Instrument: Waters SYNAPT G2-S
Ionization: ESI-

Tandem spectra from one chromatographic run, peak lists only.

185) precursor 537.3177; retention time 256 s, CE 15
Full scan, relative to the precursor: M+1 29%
<peaks>
• 119.048(23)
• 220.144(30)
• 245.822(28)
• 247.840(37)
• 255.026(28)
• 267.061(25)
• 268.155(100)
• 269.155(45)
• 270.828(29)
• 500.986(29)
</peaks>

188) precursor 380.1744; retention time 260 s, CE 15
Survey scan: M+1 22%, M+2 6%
<peaks>
• 96.959(18)
• 118.941(18)
• 124.008(27)
• 236.059(42)
• 252.054(14)
• 260.873(100)
• 285.042(13)
• 286.045(13)
• 301.073(12)
• 380.175(97)
</peaks>

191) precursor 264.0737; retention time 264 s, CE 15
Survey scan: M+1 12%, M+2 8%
<peaks>
• 119.941(24)
• 120.939(50)
• 137.021(28)
• 141.053(23)
• 147.893(85)
• 152.894(24)
• 165.888(31)
• 178.911(26)
• 227.848(100)
• 245.862(47)
</peaks>

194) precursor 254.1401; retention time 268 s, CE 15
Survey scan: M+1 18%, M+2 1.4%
<peaks>
• 135.044(100)
• 135.914(35)
• 137.024(63)
• 147.033(37)
• 149.908(37)
• 151.906(27)
• 174.882(28)
• 186.930(32)
• 197.058(32)
• 223.040(48)
</peaks>

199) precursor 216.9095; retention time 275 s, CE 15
<peaks>
• 95.013(18)
• 95.954(14)
• 96.960(100)
• 123.009(19)
• 124.016(54)
• 137.061(55)
• 159.891(12)
• 160.892(12)
• 173.874(12)
• 199.852(18)
</peaks>

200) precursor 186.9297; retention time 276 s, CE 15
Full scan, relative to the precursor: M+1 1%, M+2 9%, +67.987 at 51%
<peaks>
• 62.924(26)
• 99.922(61)
• 109.028(100)
• 118.939(10)
• 118.944(43)
• 186.931(22)
</peaks>

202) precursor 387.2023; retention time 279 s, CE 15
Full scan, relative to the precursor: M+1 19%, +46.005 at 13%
<peaks>
• 95.014(10)
• 98.954(7)
• 167.881(34)
• 227.852(8)
• 247.840(47)
• 254.857(22)
• 266.138(9)
• 321.045(35)
• 322.844(9)
• 387.202(100)
</peaks>

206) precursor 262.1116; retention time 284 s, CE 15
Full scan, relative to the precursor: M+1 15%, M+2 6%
<peaks>
• 79.958(5)
• 106.979(6)
• 118.943(9)
• 120.938(6)
• 137.097(5)
• 147.894(13)
• 196.135(6)
• 204.080(5)
• 227.848(18)
• 262.112(100)
</peaks>

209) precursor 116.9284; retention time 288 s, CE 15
<peaks>
• 99.925(100)
• 107.691(25)
• 116.929(45)
</peaks>

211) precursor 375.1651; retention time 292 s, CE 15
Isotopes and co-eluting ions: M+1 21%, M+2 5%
<peaks>
• 111.007(16)
• 119.050(18)
• 124.006(16)
• 148.901(12)
• 152.016(12)
• 154.135(12)
• 254.855(63)
• 260.924(16)
• 314.172(12)
• 375.164(100)
</peaks>

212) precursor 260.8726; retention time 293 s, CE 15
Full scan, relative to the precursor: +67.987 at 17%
<peaks>
• 79.961(6)
• 95.953(6)
• 118.942(100)
• 135.044(17)
• 147.895(8)
• 152.896(5)
• 183.047(6)
• 227.847(12)
• 227.855(6)
• 260.873(47)
</peaks>

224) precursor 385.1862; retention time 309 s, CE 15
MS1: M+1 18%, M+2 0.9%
<peaks>
• 119.050(12)
• 121.031(34)
• 180.914(10)
• 241.086(50)
• 245.843(15)
• 263.060(10)
• 263.069(26)
• 321.044(100)
• 343.025(64)
• 385.188(24)
</peaks>

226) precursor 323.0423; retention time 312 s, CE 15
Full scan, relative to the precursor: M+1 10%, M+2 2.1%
<peaks>
• 119.050(55)
• 120.053(42)
• 121.029(100)
• 122.033(48)
• 135.045(20)
• 136.049(21)
• 241.086(26)
• 242.090(34)
• 254.856(14)
• 323.039(35)
</peaks>

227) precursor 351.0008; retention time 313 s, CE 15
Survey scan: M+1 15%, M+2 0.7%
<peaks>
• 133.028(3)
• 135.010(3)
• 137.024(7)
• 202.057(2)
• 224.045(3)
• 225.054(3)
• 269.046(60)
• 270.049(100)
• 271.052(28)
• 272.052(3)
</peaks>

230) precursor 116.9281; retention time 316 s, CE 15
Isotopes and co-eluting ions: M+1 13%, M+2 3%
<peaks>
• 99.925(100)
• 100.924(22)
• 101.923(12)
• 107.951(17)
</peaks>

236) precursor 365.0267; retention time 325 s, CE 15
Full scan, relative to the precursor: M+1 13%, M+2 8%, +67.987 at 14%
<peaks>
• 137.025(10)
• 150.032(5)
• 155.109(11)
• 177.091(18)
• 223.096(100)
• 224.099(6)
• 227.847(7)
• 245.859(8)
• 287.091(13)
• 365.026(36)
</peaks>

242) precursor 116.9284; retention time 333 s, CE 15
<peaks>
• 72.470(39)
• 99.920(87)
• 99.925(100)
• 116.929(48)
</peaks>

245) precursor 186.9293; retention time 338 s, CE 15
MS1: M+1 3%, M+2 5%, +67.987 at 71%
<peaks>
• 111.007(39)
• 113.061(85)
• 118.941(39)
• 145.893(43)
• 159.039(100)
• 160.891(46)
• 162.055(52)
</peaks>

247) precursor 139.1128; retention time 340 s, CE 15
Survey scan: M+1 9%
<peaks>
• 115.055(100)
</peaks>

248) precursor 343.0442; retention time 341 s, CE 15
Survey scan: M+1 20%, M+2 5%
<peaks>
• 89.939(25)
• 96.963(22)
• 121.029(23)
• 208.056(24)
• 210.032(29)
• 213.851(35)
• 223.093(100)
• 254.022(19)
• 257.051(99)
• 301.033(20)
</peaks>

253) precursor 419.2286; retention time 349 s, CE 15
<peaks>
• 121.030(14)
• 152.895(6)
• 260.080(5)
• 272.099(5)
• 278.850(7)
• 351.056(16)
• 351.137(5)
• 352.062(5)
• 377.254(5)
• 419.230(100)
</peaks>

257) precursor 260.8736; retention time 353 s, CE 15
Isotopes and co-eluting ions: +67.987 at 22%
<peaks>
• 90.112(7)
• 95.952(21)
• 108.080(9)
• 118.943(100)
• 152.896(8)
• 225.867(16)
• 227.850(21)
• 227.854(17)
• 245.860(11)
• 260.872(46)
</peaks>

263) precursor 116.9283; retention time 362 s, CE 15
<peaks>
• 92.023(13)
• 92.027(12)
• 99.926(100)
• 100.928(6)
• 116.927(45)
</peaks>

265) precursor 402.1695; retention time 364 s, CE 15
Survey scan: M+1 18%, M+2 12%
<peaks>
• 79.957(5)
• 124.007(10)
• 300.092(5)
• 301.089(9)
• 342.137(100)
• 343.141(28)
• 344.135(6)
• 359.165(23)
• 360.167(4)
• 402.169(84)
</peaks>

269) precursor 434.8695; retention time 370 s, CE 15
<peaks>
• 116.050(36)
• 124.992(52)
• 152.995(48)
• 174.028(45)
• 181.029(50)
• 211.107(61)
• 227.812(95)
• 247.135(100)
• 259.147(89)
• 336.105(39)
</peaks>

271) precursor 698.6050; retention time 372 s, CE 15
<peaks>
• 329.038(32)
• 381.386(68)
• 425.206(34)
• 442.060(46)
• 471.232(29)
• 552.277(32)
• 636.285(35)
• 651.313(28)
• 654.208(40)
• 654.295(100)
</peaks>

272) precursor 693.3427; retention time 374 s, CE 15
<peaks>
• 87.866(47)
• 157.015(100)
• 175.027(40)
• 230.043(68)
• 230.929(39)
• 350.100(56)
• 355.136(91)
• 391.832(51)
• 503.474(49)
• 648.778(81)
</peaks>

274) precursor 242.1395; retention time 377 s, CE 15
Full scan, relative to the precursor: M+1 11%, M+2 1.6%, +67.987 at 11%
<peaks>
• 96.917(25)
• 107.994(72)
• 148.053(100)
• 151.112(77)
• 153.126(31)
• 164.008(31)
• 178.053(39)
• 199.130(38)
• 201.134(64)
• 223.112(41)
</peaks>

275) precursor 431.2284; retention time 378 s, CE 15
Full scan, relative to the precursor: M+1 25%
<peaks>
• 102.971(5)
• 136.042(7)
• 142.966(7)
• 144.947(5)
• 152.994(6)
• 196.974(6)
• 243.141(5)
• 253.182(5)
• 387.099(10)
• 431.228(100)
</peaks>

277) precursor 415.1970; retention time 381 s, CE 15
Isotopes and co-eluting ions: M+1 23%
<peaks>
• 64.001(79)
• 85.029(93)
• 85.032(92)
• 155.109(78)
• 167.118(85)
• 191.144(100)
• 252.167(85)
• 283.188(79)
• 294.110(81)
• 372.157(97)
</peaks>

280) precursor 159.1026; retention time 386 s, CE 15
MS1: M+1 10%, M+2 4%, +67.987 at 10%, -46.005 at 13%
<peaks>
• 124.519(100)
</peaks>

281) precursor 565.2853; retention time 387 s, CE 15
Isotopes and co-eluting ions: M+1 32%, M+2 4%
<peaks>
• 96.963(75)
• 116.927(63)
• 136.083(69)
• 151.885(78)
• 209.894(100)
• 257.114(71)
• 437.183(85)
• 463.165(80)
• 505.191(65)
• 563.747(60)
</peaks>

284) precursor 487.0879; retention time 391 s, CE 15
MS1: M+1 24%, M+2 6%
<peaks>
• 123.081(27)
• 133.030(39)
• 227.993(30)
• 235.044(22)
• 240.041(22)
• 282.026(31)
• 290.951(32)
• 328.124(31)
• 344.142(22)
• 344.151(100)
</peaks>

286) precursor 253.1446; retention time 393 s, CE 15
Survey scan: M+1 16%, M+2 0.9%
<peaks>
• 93.935(11)
• 116.034(24)
• 119.051(11)
• 140.049(10)
• 142.939(12)
• 163.042(11)
• 175.039(100)
• 180.110(12)
• 238.021(11)
• 240.042(29)
</peaks>

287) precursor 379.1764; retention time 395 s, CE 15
<peaks>
• 165.990(7)
• 181.050(7)
• 212.046(10)
• 239.036(9)
• 267.029(9)
• 267.126(7)
• 284.033(81)
• 285.037(19)
• 299.056(100)
• 300.061(16)
</peaks>

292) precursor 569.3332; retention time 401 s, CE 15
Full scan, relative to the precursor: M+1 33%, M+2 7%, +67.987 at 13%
<peaks>
• 214.960(27)
• 294.079(17)
• 315.047(40)
• 315.053(23)
• 407.276(100)
• 491.079(21)
• 500.131(21)
• 511.194(18)
• 555.211(19)
• 569.330(37)
</peaks>

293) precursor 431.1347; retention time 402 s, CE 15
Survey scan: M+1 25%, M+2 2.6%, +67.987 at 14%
<peaks>
• 152.998(100)
• 207.090(47)
• 211.170(44)
• 232.065(47)
• 234.095(54)
• 276.120(55)
• 367.176(53)
• 370.218(47)
• 387.044(50)
• 387.208(52)
</peaks>

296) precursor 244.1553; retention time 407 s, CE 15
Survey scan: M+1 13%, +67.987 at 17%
<peaks>
• 52.019(68)
• 114.965(28)
• 145.066(50)
• 149.895(36)
• 151.888(84)
• 158.096(30)
• 174.056(52)
• 178.018(46)
• 204.120(44)
• 207.857(100)
</peaks>

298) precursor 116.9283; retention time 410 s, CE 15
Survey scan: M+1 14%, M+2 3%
<peaks>
• 99.926(100)
• 100.923(4)
• 100.927(12)
• 101.926(7)
• 116.928(17)
</peaks>

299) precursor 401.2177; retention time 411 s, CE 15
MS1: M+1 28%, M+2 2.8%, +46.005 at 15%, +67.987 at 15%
<peaks>
• 106.981(9)
• 124.007(51)
• 126.002(8)
• 222.045(59)
• 268.077(10)
• 342.139(100)
• 343.140(23)
• 344.134(10)
• 359.162(10)
• 385.145(15)
</peaks>

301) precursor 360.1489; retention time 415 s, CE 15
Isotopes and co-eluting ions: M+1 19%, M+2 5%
<peaks>
• 99.925(14)
• 124.007(86)
• 126.004(7)
• 221.152(8)
• 224.132(16)
• 226.146(19)
• 233.125(9)
• 283.060(8)
• 300.088(21)
• 360.148(100)
</peaks>

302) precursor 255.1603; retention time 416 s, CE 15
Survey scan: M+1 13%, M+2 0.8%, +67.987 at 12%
<peaks>
• 135.043(28)
• 149.906(31)
• 162.036(32)
• 164.082(29)
• 181.165(100)
• 186.927(32)
• 194.163(28)
• 211.131(53)
• 211.174(39)
• 214.044(37)
</peaks>

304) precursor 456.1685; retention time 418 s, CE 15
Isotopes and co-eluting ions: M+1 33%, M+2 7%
<peaks>
• 79.957(6)
• 124.007(7)
• 186.930(3)
• 249.147(4)
• 342.955(3)
• 343.145(3)
• 344.153(100)
• 345.157(17)
• 346.146(4)
• 456.167(5)
</peaks>

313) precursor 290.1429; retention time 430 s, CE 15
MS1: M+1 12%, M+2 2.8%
<peaks>
• 91.055(28)
• 124.009(28)
• 173.023(22)
• 179.067(22)
• 189.128(22)
• 227.143(21)
• 247.098(22)
• 249.150(35)
• 274.129(31)
• 290.141(100)
</peaks>

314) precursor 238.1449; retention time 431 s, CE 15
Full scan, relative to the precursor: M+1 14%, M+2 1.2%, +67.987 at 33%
<peaks>
• 96.958(51)
• 97.999(51)
• 108.073(59)
• 111.045(97)
• 119.051(54)
• 148.900(48)
• 170.893(100)
• 198.059(73)
• 219.858(65)
• 225.151(51)
</peaks>

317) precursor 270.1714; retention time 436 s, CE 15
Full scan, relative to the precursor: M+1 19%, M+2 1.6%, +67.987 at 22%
<peaks>
• 74.026(55)
• 93.022(45)
• 107.013(68)
• 124.015(68)
• 168.883(42)
• 169.069(66)
• 186.928(42)
• 212.043(53)
• 213.050(100)
• 240.045(89)
</peaks>

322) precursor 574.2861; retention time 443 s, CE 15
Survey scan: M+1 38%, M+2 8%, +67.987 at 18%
<peaks>
• 163.076(37)
• 186.930(31)
• 220.751(32)
• 264.135(41)
• 353.201(32)
• 397.188(53)
• 399.023(31)
• 400.992(100)
• 497.075(31)
• 538.241(32)
</peaks>

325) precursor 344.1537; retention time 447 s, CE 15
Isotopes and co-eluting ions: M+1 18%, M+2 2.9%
<peaks>
• 106.980(8)
• 124.008(8)
• 145.945(4)
• 227.166(5)
• 256.884(6)
• 259.088(7)
• 267.063(12)
• 285.070(5)
• 313.182(6)
• 344.154(100)
</peaks>

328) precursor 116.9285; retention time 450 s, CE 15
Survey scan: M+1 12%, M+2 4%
<peaks>
• 99.926(100)
• 100.925(8)
• 101.922(20)
• 116.930(40)
</peaks>

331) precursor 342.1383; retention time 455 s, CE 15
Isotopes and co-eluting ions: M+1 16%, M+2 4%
<peaks>
• 79.958(10)
• 106.980(5)
• 106.985(2)
• 111.049(2)
• 124.007(7)
• 125.014(3)
• 193.162(5)
• 206.895(4)
• 338.346(2)
• 342.138(100)
</peaks>

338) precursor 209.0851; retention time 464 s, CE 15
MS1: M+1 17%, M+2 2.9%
<peaks>
• 64.438(38)
• 104.550(67)
• 108.022(100)
• 162.944(40)
• 197.990(29)
</peaks>

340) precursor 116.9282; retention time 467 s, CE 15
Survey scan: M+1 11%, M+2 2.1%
<peaks>
• 74.991(9)
• 99.925(100)
• 116.928(41)
</peaks>

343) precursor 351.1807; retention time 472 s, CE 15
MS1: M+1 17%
<peaks>
• 75.964(57)
• 99.926(39)
• 139.078(57)
• 202.802(47)
• 221.153(51)
• 265.173(43)
• 273.074(100)
• 279.198(93)
• 280.025(45)
• 305.212(53)
</peaks>

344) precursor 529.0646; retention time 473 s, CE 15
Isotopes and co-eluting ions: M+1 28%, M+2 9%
<peaks>
• 142.946(4)
• 152.010(4)
• 273.077(100)
• 274.080(25)
• 353.032(29)
• 384.326(7)
• 440.153(3)
• 452.763(6)
• 464.217(3)
• 509.023(5)
</peaks>

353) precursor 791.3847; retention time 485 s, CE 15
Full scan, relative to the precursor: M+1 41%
<peaks>
• 455.356(16)
• 631.387(100)
• 632.392(46)
• 673.360(11)
• 673.394(64)
• 674.398(39)
• 689.393(14)
• 717.382(10)
• 747.396(31)
• 791.390(46)
</peaks>

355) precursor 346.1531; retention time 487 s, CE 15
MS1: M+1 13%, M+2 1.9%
<peaks>
• 79.956(9)
• 81.953(4)
• 106.981(5)
• 108.975(2)
• 124.007(8)
• 126.003(5)
• 193.161(3)
• 194.164(10)
• 233.125(2)
• 346.153(100)
</peaks>

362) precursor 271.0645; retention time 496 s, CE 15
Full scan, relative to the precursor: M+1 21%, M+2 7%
<peaks>
• 125.024(51)
• 136.936(59)
• 158.022(100)
• 159.890(96)
• 193.050(63)
• 203.104(82)
• 213.002(51)
• 227.074(57)
• 257.042(78)
• 257.084(35)
</peaks>

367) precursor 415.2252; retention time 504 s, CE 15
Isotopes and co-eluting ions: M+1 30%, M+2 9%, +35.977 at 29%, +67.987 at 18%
<peaks>
• 127.933(4)
• 165.056(4)
• 199.080(4)
• 236.130(3)
• 279.234(100)
• 280.237(22)
• 281.247(20)
• 346.148(7)
• 346.160(9)
• 369.296(5)
</peaks>

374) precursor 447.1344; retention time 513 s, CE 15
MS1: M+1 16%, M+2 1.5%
<peaks>
• 78.960(5)
• 149.000(12)
• 158.924(4)
• 338.125(3)
• 367.170(2)
• 385.127(1)
• 429.354(1)
• 431.105(9)
• 432.115(2)
• 447.134(100)
</peaks>

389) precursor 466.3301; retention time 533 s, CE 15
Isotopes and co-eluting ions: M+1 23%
<peaks>
• 152.997(68)
• 179.881(54)
• 183.011(43)
• 191.080(35)
• 206.056(49)
• 207.049(36)
• 227.124(72)
• 241.052(50)
• 241.215(54)
• 466.331(100)
</peaks>
